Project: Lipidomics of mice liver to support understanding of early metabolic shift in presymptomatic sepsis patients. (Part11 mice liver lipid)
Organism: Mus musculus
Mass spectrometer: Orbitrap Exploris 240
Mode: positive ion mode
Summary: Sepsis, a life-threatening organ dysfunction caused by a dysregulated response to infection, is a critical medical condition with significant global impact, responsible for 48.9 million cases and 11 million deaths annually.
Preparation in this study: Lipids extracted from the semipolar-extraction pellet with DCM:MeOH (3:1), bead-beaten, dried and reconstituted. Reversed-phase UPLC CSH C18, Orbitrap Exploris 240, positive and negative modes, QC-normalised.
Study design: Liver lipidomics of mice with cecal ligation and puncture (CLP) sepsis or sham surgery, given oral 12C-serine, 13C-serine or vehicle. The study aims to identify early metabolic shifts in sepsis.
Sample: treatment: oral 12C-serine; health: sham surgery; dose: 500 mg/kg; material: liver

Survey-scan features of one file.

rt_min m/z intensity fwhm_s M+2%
1.98 268.219 2.1e5 5 -
1.99 540.447 1.8e5 7 -
2.00 554.176 1.2e6 4 32
2.00 371.101 1.1e6 4 18
2.00 504.306 5.8e5 5 -
2.00 582.207 3.5e5 4 34
2.00 566.277 2.9e5 4 -
2.00 537.149 2.8e5 4 31
2.00 464.314 2.7e5 4 -
2.00 588.259 2.3e5 4 -
2.00 526.288 1.6e5 5 -
2.00 519.139 1.2e5 4 27
2.00 440.410 1.2e5 4 -
2.01 371.240 1.6e5 5 -
2.01 370.368 1.4e5 3 -
2.02 523.324 4.8e5 3 -
2.02 560.416 2.7e5 3 -
2.02 539.298 2.2e5 3 -
2.02 435.182 1.6e5 3 -
2.02 367.194 1.4e5 3 -
2.03 518.369 1.1e6 3 6
2.03 574.432 1.0e6 4 8
2.03 546.400 7.3e5 3 6
2.05 496.421 1.9e5 5 -
2.05 415.237 1.6e5 4 -
2.06 270.316 1.5e5 4 -
2.07 285.221 4.4e5 6 -
2.07 480.406 2.0e5 5 -
2.08 508.340 2.6e5 4 -
2.08 267.211 1.2e5 6 -
2.09 396.384 1.4e5 4 -
2.14 743.640 8.1e5 7 -
2.14 729.625 2.6e5 5 -
2.14 425.222 1.8e5 4 -
2.15 437.218 2.5e5 5 -
2.15 651.536 2.3e5 4 -
2.15 678.471 1.7e5 4 -
2.15 551.214 1.4e5 6 -
2.15 654.332 1.4e5 5 -
2.15 629.147 1.3e5 6 -
2.15 697.135 1.1e5 7 -
2.16 483.226 1.1e6 5 -
2.16 685.521 9.7e5 3 -
2.16 713.512 9.2e5 3 13
2.16 313.274 8.5e5 5 -
2.16 735.485 7.8e5 3 31
2.16 797.476 7.3e5 4 17
2.16 690.473 6.1e5 5 -
2.16 499.189 5.9e5 5 -
2.16 706.507 4.7e5 5 -
2.16 399.259 4.6e5 5 -
2.16 371.240 4.1e5 5 -
2.16 683.543 4.1e5 4 -
2.16 515.397 3.9e5 3 -
2.16 401.247 3.7e5 6 -
2.16 791.453 3.6e5 5 23
2.16 769.472 3.6e5 3 -
2.16 567.176 3.1e5 6 -
2.16 236.168 3.1e5 6 -
2.16 729.536 3.0e5 4 31
2.16 762.504 3.0e5 3 -
2.16 819.458 2.6e5 4 -
2.16 545.195 2.3e5 5 -
2.16 815.478 2.3e5 4 -
2.16 875.471 2.3e5 4 -
2.16 712.514 2.3e5 3 -
2.16 496.340 2.3e5 5 -
2.16 473.195 2.2e5 6 51
2.16 669.548 2.1e5 4 -
2.16 729.486 2.0e5 3 -
2.16 700.458 1.8e5 5 -
2.16 704.585 1.4e5 3 -
2.16 865.445 1.3e5 4 -
2.16 813.499 1.2e5 3 -
2.16 913.419 1.2e5 3 -
2.16 749.505 1.2e5 3 -
2.16 658.408 1.2e5 3 -
2.16 342.337 1.1e5 3 -
2.16 523.156 1.1e5 4 -
2.17 331.284 7.2e5 5 -
2.17 538.387 4.4e5 5 -
2.17 712.590 3.9e5 3 -
2.17 369.240 2.6e5 5 -
2.17 331.248 1.9e5 6 -
2.17 801.433 1.7e5 3 -
2.17 432.227 1.4e5 5 -
2.17 505.206 1.4e5 6 -
2.17 798.427 1.3e5 4 -
2.17 408.368 1.2e5 7 -
2.17 433.209 1.2e5 3 -
2.17 709.542 1.2e5 3 -
2.18 515.162 1.5e5 5 -
2.18 700.589 1.2e5 5 -
2.19 713.611 6.2e5 5 -
2.19 728.622 5.3e5 6 -
2.19 741.639 3.8e5 7 -
2.19 467.199 2.1e5 8 -
2.19 727.600 1.4e5 4 -
2.20 673.471 1.2e5 3 -
2.21 431.384 2.7e5 5 -
2.21 228.196 1.9e5 5 -
2.23 371.101 5.6e5 5 17
2.23 459.416 1.8e5 4 -
2.23 411.182 1.3e5 4 -
2.24 617.399 3.8e5 4 -
2.25 484.417 1.8e5 4 -
2.25 203.086 1.6e5 5 -
2.26 219.174 1.1e5 5 -
2.27 350.892 1.9e5 54 -
2.29 538.387 5.8e5 5 -
2.35 424.415 3.9e5 4 -
2.36 587.389 2.1e5 5 -
2.36 232.928 1.7e5 56 -
2.37 371.241 2.2e5 3 -
2.37 387.182 1.5e5 3 -
2.37 449.153 1.1e5 3 -
2.38 517.140 1.6e5 5 11
2.38 466.426 1.5e5 4 -
2.39 643.414 3.6e5 8 10
2.42 431.384 1.6e5 5 -
2.42 459.416 1.1e5 5 -
2.42 228.196 1.1e5 5 -
2.46 484.436 2.6e5 4 -
2.47 601.404 1.5e5 4 -
2.51 405.245 2.4e5 4 -
2.51 421.195 2.0e5 4 -
2.51 406.251 1.2e5 4 -
2.58 474.313 2.4e5 3 -
2.59 547.403 3.5e5 4 -
2.59 519.371 1.8e5 5 -
2.63 627.419 7.0e5 5 10
2.63 410.399 5.7e5 4 -
2.67 328.321 2.0e5 5 -
2.69 456.405 2.1e5 5 -
2.71 457.287 1.8e5 4 -
2.72 530.376 2.4e5 4 -
2.74 454.426 1.1e5 4 -
2.76 482.422 4.6e5 5 5
2.78 552.403 6.6e5 5 6
2.78 455.334 1.7e5 5 -
2.78 421.195 1.7e5 4 -
2.79 415.342 1.3e5 5 -
2.81 343.263 1.8e5 4 -
2.85 295.300 1.5e5 4 -
2.89 379.318 1.4e5 4 -
2.89 326.378 1.3e5 5 -
2.92 628.195 5.8e5 5 42
2.93 454.389 1.8e5 5 -
2.93 482.422 1.3e5 4 -
2.98 312.363 3.1e5 5 -
2.99 443.268 2.8e5 5 -
3.01 747.593 3.0e5 3 -
3.01 770.668 1.5e5 3 -
3.01 763.566 1.4e5 3 -
3.02 515.329 5.0e5 3 -
3.02 588.418 4.5e5 4 9
3.02 371.240 3.4e5 5 -
3.02 214.918 3.0e5 55 -
3.02 236.168 2.1e5 5 -
3.02 560.387 1.8e5 4 -
3.03 493.140 1.1e5 5 -
3.04 220.935 1.2e5 54 -
3.05 282.905 2.9e5 55 -
3.09 319.263 5.5e5 4 -
3.12 771.671 1.1e6 6 -
3.12 769.672 5.7e5 6 -
3.12 453.254 3.1e5 3 -
3.12 401.341 2.8e5 4 -
3.12 591.462 2.2e5 3 -
3.12 370.368 1.9e5 3 -
3.12 533.238 1.6e5 6 -
3.12 497.267 1.2e5 6 -
3.12 613.444 1.1e5 4 -
3.13 429.279 4.6e5 5 -
3.13 770.535 4.5e5 4 -
3.13 848.517 2.7e5 6 23
3.13 465.250 2.1e5 6 -
3.13 931.534 1.9e5 5 -
3.13 854.489 1.7e5 3 -
3.13 452.395 1.7e5 52 -
3.13 573.226 1.6e5 6 -
3.13 284.295 1.5e5 3 -
3.13 419.316 1.3e5 6 -
3.13 629.439 1.3e5 5 -
3.13 704.515 1.2e5 5 -
3.13 553.407 1.1e5 6 -
3.14 511.256 1.2e6 5 -
3.14 741.582 1.2e6 3 -
3.14 341.305 1.1e6 4 -
3.14 791.547 8.4e5 3 39
3.14 397.272 7.3e5 4 -
3.14 371.241 7.3e5 5 -
3.14 557.443 5.2e5 3 -
3.14 427.291 3.7e5 5 -
3.14 768.579 3.7e5 3 -
3.14 818.566 3.6e5 4 -
3.14 785.599 3.5e5 3 41
3.14 825.535 3.3e5 3 -
3.14 331.248 3.1e5 5 -
3.14 875.521 2.9e5 5 24
